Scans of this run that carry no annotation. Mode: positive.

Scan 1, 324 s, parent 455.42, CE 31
ProductMz & abundance \\
283.12 & 49 \\
311.47 & 25 \\
313.00 & 42 \\
318.21 & 47 \\
361.90 & 20 \\
394.96 & 21 \\
422.39 & 66 \\
423.21 & 74 \\
424.35 & 22 \\
425.37 & 25 \\
436.37 & 223 \\
437.16 & 999 \\
438.23 & 195 \\
440.08 & 31 \\
443.18 & 42 \\
445.90 & 33 \\

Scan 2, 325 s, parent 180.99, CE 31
ProductMz & abundance \\
116.06 & 29 \\
133.07 & 669 \\
134.14 & 999 \\
135.11 & 202 \\
149.10 & 54 \\
161.99 & 40 \\
163.03 & 74 \\

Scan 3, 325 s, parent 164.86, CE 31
ProductMz & abundance \\
88.10 & 22 \\
107.10 & 26 \\
108.14 & 26 \\
109.18 & 25 \\
117.94 & 65 \\
121.14 & 37 \\
131.99 & 662 \\
133.00 & 999 \\
133.97 & 161 \\
134.99 & 37 \\
136.08 & 24 \\
137.17 & 36 \\
146.13 & 41 \\
147.07 & 38 \\

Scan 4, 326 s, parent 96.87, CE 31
ProductMz & abundance \\
54.76 & 163 \\
67.15 & 159 \\
69.18 & 999 \\
79.29 & 226 \\
87.33 & 237 \\

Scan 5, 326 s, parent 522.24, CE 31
ProductMz & abundance \\
216.09 & 21 \\
216.83 & 111 \\
288.89 & 460 \\
360.29 & 34 \\
360.99 & 95 \\
432.29 & 21 \\
432.97 & 92 \\
503.66 & 34 \\
504.98 & 999 \\

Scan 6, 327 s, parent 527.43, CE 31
ProductMz & abundance \\
226.33 & 37 \\
250.75 & 47 \\
255.03 & 32 \\
283.56 & 51 \\
290.16 & 57 \\
291.22 & 55 \\
327.33 & 149 \\
328.12 & 31 \\
342.53 & 183 \\
363.83 & 109 \\
409.42 & 80 \\
431.51 & 62 \\
432.99 & 75 \\
434.55 & 44 \\
442.32 & 46 \\
455.64 & 81 \\
471.08 & 21 \\
477.24 & 64 \\
480.51 & 115 \\
481.60 & 276 \\
495.85 & 51 \\
502.23 & 29 \\
508.89 & 999 \\
510.03 & 182 \\
527.41 & 700 \\

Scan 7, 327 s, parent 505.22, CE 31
ProductMz & abundance \\
217.23 & 138 \\
248.64 & 330 \\
253.28 & 162 \\
265.20 & 159 \\
288.13 & 150 \\
305.03 & 134 \\
340.60 & 181 \\
355.37 & 125 \\
357.00 & 123 \\
371.24 & 112 \\
387.29 & 268 \\
393.61 & 111 \\
413.43 & 115 \\
419.51 & 357 \\
429.22 & 195 \\
440.75 & 242 \\
445.28 & 486 \\
446.95 & 167 \\
448.89 & 133 \\
461.48 & 414 \\
472.76 & 422 \\
473.44 & 998 \\
474.34 & 144 \\
475.49 & 334 \\
476.96 & 410 \\
478.74 & 115 \\
487.29 & 999 \\
492.20 & 169 \\

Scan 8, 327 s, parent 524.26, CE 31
ProductMz & abundance \\
216.48 & 60 \\
217.18 & 50 \\
288.33 & 45 \\
288.96 & 146 \\
289.93 & 227 \\
360.91 & 48 \\
361.92 & 87 \\
433.03 & 22 \\
433.98 & 82 \\
505.92 & 999 \\
507.05 & 99 \\

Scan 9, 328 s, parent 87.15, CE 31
ProductMz & abundance \\
55.11 & 999 \\
57.15 & 73 \\
69.14 & 598 \\

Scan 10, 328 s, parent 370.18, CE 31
ProductMz & abundance \\
121.16 & 194 \\
135.11 & 439 \\
147.12 & 526 \\
149.20 & 389 \\
161.21 & 697 \\
175.19 & 490 \\
177.19 & 122 \\
189.26 & 534 \\
201.21 & 292 \\
203.32 & 351 \\
215.27 & 603 \\
217.33 & 182 \\
229.19 & 387 \\
233.29 & 374 \\
243.26 & 999 \\
245.32 & 129 \\
247.37 & 225 \\
257.30 & 593 \\
259.41 & 426 \\
261.27 & 209 \\
273.39 & 280 \\
287.25 & 480 \\
308.34 & 140 \\
313.31 & 234 \\
324.22 & 154 \\
337.14 & 306 \\
351.31 & 192 \\
353.25 & 468 \\

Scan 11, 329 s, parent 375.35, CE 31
ProductMz & abundance \\
135.16 & 409 \\
140.05 & 256 \\
165.25 & 272 \\
209.10 & 663 \\
245.29 & 277 \\
262.21 & 303 \\
263.30 & 265 \\
274.57 & 263 \\
276.67 & 540 \\
277.91 & 259 \\
281.05 & 330 \\
306.09 & 338 \\
315.12 & 329 \\
318.23 & 281 \\
323.68 & 587 \\
328.20 & 317 \\
329.54 & 629 \\
330.55 & 263 \\
333.01 & 316 \\
342.06 & 945 \\
343.22 & 827 \\
345.08 & 453 \\
346.52 & 358 \\
348.41 & 261 \\
356.51 & 480 \\
357.17 & 999 \\
358.45 & 611 \\
366.51 & 831 \\

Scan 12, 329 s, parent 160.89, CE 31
ProductMz & abundance \\
101.13 & 29 \\
114.18 & 38 \\
115.15 & 39 \\
117.00 & 126 \\
118.16 & 28 \\
119.24 & 28 \\
128.04 & 160 \\
129.12 & 999 \\
132.29 & 23 \\
133.23 & 47 \\
142.06 & 58 \\
143.17 & 174 \\
144.14 & 39 \\

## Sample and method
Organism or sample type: Rattus norvegicus
Mass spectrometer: Thermo Q Exactive Orbitrap
Study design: Study of cerebral metabolite pools in rat brain after acute cocaine injection and after withdrawal following repeated cocaine, compared with controls.
Sample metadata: material: brain tissue; method: positive mode, reversed phase C18-PFP; chromatography: Reversed phase; ACE Excel 2 C18-PFP (100 x 2.1mm, 2um)
Dataset: Cocaine administration and withdrawal
Repository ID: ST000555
